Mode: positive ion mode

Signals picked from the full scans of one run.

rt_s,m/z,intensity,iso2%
122,332.194,6.5e3,-
122,544.343,4.3e3,-
122,291.650,3.5e3,-
122,315.184,3.5e3,-
122,445.278,2.9e3,-
122,370.729,2.6e3,-
122,329.673,2.3e3,-
122,394.219,9.5e3,-
122,348.103,3.8e3,-
122,413.193,3.3e3,-
122,258.130,2.9e3,-
122,315.683,2.6e3,-
123,353.193,2.7e3,-
123,259.150,2.5e3,-
123,70.012,4.7e3,-
123,337.195,3.1e3,-
123,259.153,2.5e3,-
123,427.750,5.0e3,-
123,472.241,4.6e3,-
123,195.962,2.9e3,-
123,439.244,2.8e3,-
123,308.954,2.2e3,-
124,239.966,5.4e3,-
124,457.230,3.0e3,-
124,324.679,2.8e3,-
124,204.045,2.7e3,-
124,282.907,2.7e3,-
124,118.122,5.4e3,-
124,316.051,2.6e3,-
124,173.930,2.5e3,-
124,335.429,2.1e3,-
124,185.022,1.1e4,-
124,370.210,4.2e3,-
124,446.908,3.1e3,-
125,295.127,3.5e3,-
125,360.201,8.5e3,-
125,434.235,3.8e3,-
125,258.133,2.9e3,-
125,218.974,2.5e3,-
125,340.149,2.4e3,-
125,539.796,2.4e3,-
125,679.288,2.3e3,-
125,318.166,6.6e3,-
126,456.216,2.2e3,-
126,403.716,1.2e4,-
126,404.212,1.1e4,-
126,423.187,4.2e3,-
126,422.689,3.7e3,-
126,221.656,3.9e3,-
126,510.254,3.2e3,-
126,387.668,3.2e3,-
126,391.710,2.3e3,-
127,347.861,6.5e3,-
127,521.285,3.1e3,-
127,283.651,1.1e4,-
127,302.625,5.2e3,-
127,566.295,4.4e3,-
127,195.121,3.2e3,-
127,344.603,3.1e3,-
127,495.256,2.7e3,-
127,233.077,2.1e3,-
127,289.926,2.8e3,-
127,195.957,2.3e3,-
128,352.148,2.8e3,-
128,659.329,2.2e3,-
128,367.704,2.7e3,-
128,202.013,5.7e3,-
128,271.916,3.1e3,-
128,453.556,2.4e3,-
128,301.693,2.2e3,-
128,263.928,2.2e3,-
129,300.691,4.6e3,-
129,485.284,3.1e3,-
129,578.304,2.7e3,-
129,344.640,6.8e3,-
129,406.201,4.9e3,-
129,413.205,4.7e3,-
129,803.410,4.5e3,-
129,402.213,4.0e3,-
129,432.179,3.1e3,-
129,425.680,2.8e3,-
129,685.809,2.6e3,-
129,171.112,2.4e3,-
129,258.182,1.0e4,-
129,345.249,8.7e3,-
129,450.263,7.2e3,-
129,515.356,5.7e3,-
129,650.323,4.2e3,-
129,461.251,3.3e3,-
129,425.183,2.4e3,-
129,549.278,2.4e3,-
130,247.128,7.7e3,-
130,274.965,4.0e3,-
130,329.192,2.9e3,-
130,632.574,9.7e3,-
130,431.533,3.6e3,-
130,201.123,3.6e3,-
130,173.128,2.8e3,-
130,635.803,2.7e3,-
131,533.328,1.2e4,-
131,632.568,1.2e4,-
131,333.212,9.3e3,-
131,506.861,7.5e3,-
131,272.169,6.9e3,-
131,422.050,6.6e3,-
131,286.141,6.4e3,-
131,642.311,4.3e3,-
131,843.424,3.5e3,-
131,507.061,3.5e3,-
131,422.553,3.2e3,-
131,642.060,3.2e3,-
131,514.052,2.7e3,-
131,584.802,2.7e3,-
131,232.154,2.6e3,-
131,331.689,2.5e3,-
131,314.194,2.2e3,-
131,422.216,8.6e3,-
131,390.205,8.4e3,-
131,528.242,6.8e3,-
131,547.217,5.2e3,-
131,365.145,4.5e3,-
131,539.229,3.4e3,-
131,550.221,2.9e3,-
131,442.277,2.8e3,-
131,557.342,2.6e3,-
131,381.699,2.2e3,-
131,301.133,1.0e4,-
131,323.116,2.4e3,-
132,419.214,3.3e3,-
132,139.018,1.1e4,-
132,185.127,4.3e3,-
132,543.621,3.0e3,-
132,345.196,2.5e3,-
132,520.285,2.5e3,-
132,201.043,4.4e3,-
132,331.508,3.6e3,-
132,384.555,3.1e3,-
132,331.839,2.6e3,-
132,218.974,2.6e3,-
132,389.238,2.3e3,-
132,258.130,2.8e3,-
132,275.987,2.2e3,-
133,456.902,4.1e3,-
133,241.995,2.1e3,-
133,224.097,4.5e3,-
133,433.562,4.1e3,-
133,405.134,3.7e3,-
133,302.926,2.2e3,-
133,270.090,8.9e3,-
133,386.703,6.8e3,-
133,403.557,3.9e3,-
133,524.757,2.5e3,-
134,297.169,5.5e3,-
134,345.210,5.3e3,-
134,561.030,4.3e3,-
134,228.100,3.9e3,-
134,561.282,5.7e3,-
134,384.184,3.0e3,-
134,517.264,2.8e3,-
134,409.719,2.4e3,-
134,441.694,2.2e3,-
134,300.120,5.0e3,-
134,449.675,4.7e3,-
134,554.300,3.2e3,-
134,373.214,2.8e3,-
134,404.935,2.7e3,-
134,472.757,2.2e3,-
135,485.357,4.1e3,-
135,600.548,2.6e3,-
135,455.219,2.5e3,-
135,391.690,2.3e3,-
135,405.510,1.2e4,-
135,618.751,1.0e4,-
135,607.760,9.6e3,-
135,664.248,8.3e3,-
135,599.775,8.3e3,-
135,661.243,7.8e3,-
135,613.773,7.0e3,-
135,629.745,3.8e3,-
135,425.200,2.9e3,-
135,426.708,2.7e3,-
135,703.728,2.5e3,-
135,672.233,2.1e3,-
135,505.723,2.3e3,-
135,483.744,2.2e3,-
135,242.002,2.2e3,-
136,282.907,2.9e3,-
136,195.962,2.4e3,-
136,305.106,2.3e3,-
136,586.341,2.3e3,-
136,378.732,2.3e3,-
136,391.227,9.1e3,-
136,270.195,3.3e3,-
136,229.152,5.4e3,-
136,318.174,3.5e3,-
136,364.717,3.5e3,-
136,746.443,2.8e3,-
136,575.278,2.7e3,-
136,436.218,2.3e3,-
137,309.693,1.0e4,-
137,462.224,6.6e3,-
137,229.155,5.7e3,-
137,392.698,5.4e3,-
137,618.380,3.9e3,-
137,433.168,2.9e3,-
137,476.759,2.5e3,-
137,331.143,1.1e4,-
137,434.903,3.6e3,-
137,326.429,3.6e3,-
137,459.219,3.1e3,-
137,604.285,2.6e3,-
137,326.679,2.5e3,-
137,418.261,2.4e3,-
137,543.954,5.6e3,-
137,366.219,5.2e3,-
137,383.560,3.9e3,-
137,419.889,3.8e3,-
137,500.922,3.6e3,-
137,582.760,3.1e3,-
138,308.196,6.1e3,-
138,676.324,3.9e3,-
138,357.640,3.7e3,-
138,675.301,2.7e3,-
138,544.621,2.2e3,-
138,560.771,6.6e3,-
138,636.295,6.1e3,-
138,647.288,4.8e3,-
138,201.110,3.4e3,-
138,195.958,2.6e3,-
138,439.185,2.5e3,-
138,503.618,2.4e3,-
138,437.887,2.4e3,-
138,517.257,2.4e3,-
138,382.208,6.0e3,-
138,297.917,5.9e3,-
138,239.969,5.8e3,-
138,561.815,2.5e3,-
138,763.406,2.1e3,-
138,136.061,9.9e3,-
138,396.887,6.6e3,-
138,320.078,4.0e3,-
138,230.141,4.0e3,-
138,408.734,3.4e3,-
138,544.055,3.4e3,-
138,364.956,2.9e3,-
138,353.218,2.8e3,-
138,561.562,2.8e3,-
138,543.806,2.8e3,-
139,169.046,5.7e3,-
139,758.753,4.9e3,-
139,569.822,3.6e3,-
139,358.545,3.1e3,-
139,399.232,2.6e3,-
139,615.031,2.4e3,-
139,569.320,1.1e4,-
139,569.067,8.3e3,-
139,375.186,6.7e3,-
139,758.420,4.6e3,-
139,578.807,3.3e3,-
139,271.916,2.9e3,-
139,551.559,2.8e3,-
139,393.971,2.6e3,-
139,447.245,2.5e3,-
139,524.956,2.4e3,-
139,394.225,2.3e3,-
139,316.052,2.3e3,-
139,551.309,2.3e3,-
139,396.740,2.1e3,-
139,634.341,6.8e3,-
139,297.092,3.3e3,-
139,351.203,2.9e3,-
139,631.333,2.4e3,-
139,589.300,2.2e3,-
140,601.368,7.1e3,-
140,275.107,6.8e3,-
140,623.346,5.2e3,-
140,612.359,5.1e3,-
140,334.137,2.8e3,-
140,346.222,6.6e3,-
140,229.155,4.1e3,-
140,435.237,7.0e3,-
140,142.064,6.5e3,-
140,306.039,6.5e3,-
140,498.261,4.0e3,-
140,443.243,3.5e3,-
140,442.990,3.1e3,-
140,178.135,3.0e3,-
140,166.123,2.8e3,-
140,410.695,2.7e3,-
140,391.012,2.6e3,-
140,430.726,2.5e3,-
140,631.824,2.4e3,-
140,675.800,2.2e3,-
141,159.092,1.3e4,-
141,117.056,1.2e4,-
141,132.080,1.2e4,-
141,115.054,1.1e4,-
141,622.327,1.0e4,-
141,227.078,8.9e3,-
141,130.064,8.2e3,-
141,235.671,7.3e3,-
141,622.073,6.2e3,-
141,373.002,6.2e3,-
141,329.194,6.0e3,-
141,244.165,5.8e3,-
141,284.071,5.1e3,-
141,470.333,5.0e3,-
141,243.041,5.0e3,-
141,302.078,4.8e3,-
141,493.289,4.8e3,-
141,498.063,4.2e3,-
141,665.304,4.0e3,-
141,145.083,3.9e3,-
141,796.296,3.5e3,-
141,622.826,3.3e3,-
141,497.860,3.1e3,-
141,160.075,2.8e3,-
141,443.255,2.7e3,-
141,357.250,2.5e3,-
141,341.014,2.3e3,-
141,665.641,2.2e3,-
141,178.132,3.2e3,-
141,351.230,2.3e3,-
141,590.314,8.0e3,-
141,416.248,6.3e3,-
141,387.557,2.9e3,-
141,669.588,2.9e3,-
141,669.345,2.2e3,-
141,438.198,2.1e3,-
142,453.206,4.6e3,-
142,535.874,3.9e3,-
142,369.199,3.6e3,-
142,590.062,3.6e3,-
142,536.073,3.4e3,-
142,470.845,3.3e3,-
142,566.893,3.2e3,-
142,535.674,2.7e3,-
142,500.923,2.7e3,-
142,566.688,2.4e3,-
142,472.451,2.2e3,-
142,236.992,2.2e3,-
142,708.870,2.2e3,-
142,510.220,4.6e3,-
142,588.556,4.5e3,-
142,708.357,4.4e3,-
142,471.048,4.1e3,-
142,532.200,3.5e3,-
142,588.305,3.3e3,-
142,708.109,3.0e3,-
142,567.088,2.9e3,-
142,471.247,2.7e3,-
142,567.290,2.2e3,-
142,410.228,4.0e3,-
142,548.169,2.9e3,-
142,536.272,2.5e3,-
142,378.640,2.4e3,-
142,367.655,2.3e3,-
143,543.313,6.7e3,-
143,405.600,3.3e3,-
143,441.331,6.5e3,-
143,475.504,3.2e3,-
143,633.334,2.7e3,-
143,379.634,2.7e3,-
143,258.130,2.7e3,-
143,475.253,3.6e3,-
143,114.092,2.7e3,-
143,682.037,2.4e3,-
143,435.484,4.6e3,-
143,579.976,3.1e3,-
143,727.314,2.9e3,-
143,435.731,2.7e3,-
144,704.297,8.5e3,-
144,371.628,7.1e3,-
144,446.213,4.4e3,-
144,304.130,3.7e3,-
144,281.110,3.1e3,-
144,292.507,2.8e3,-
144,114.089,2.7e3,-
144,351.726,2.6e3,-
144,370.203,2.1e3,-
144,459.243,1.0e4,-
144,873.513,9.5e3,-
144,419.697,8.8e3,-
144,467.226,4.3e3,-
144,278.607,3.6e3,-
144,509.606,3.1e3,-
144,692.042,2.9e3,-
144,292.783,2.2e3,-
144,438.258,1.2e4,-
144,304.491,7.5e3,-
144,518.258,6.5e3,-
144,431.196,6.2e3,-
144,340.684,4.8e3,-
144,505.238,3.1e3,-
144,236.073,3.1e3,-
145,450.171,4.8e3,-
145,338.801,3.7e3,-
145,419.560,3.0e3,-
145,507.702,2.5e3,-
145,397.215,4.7e3,-
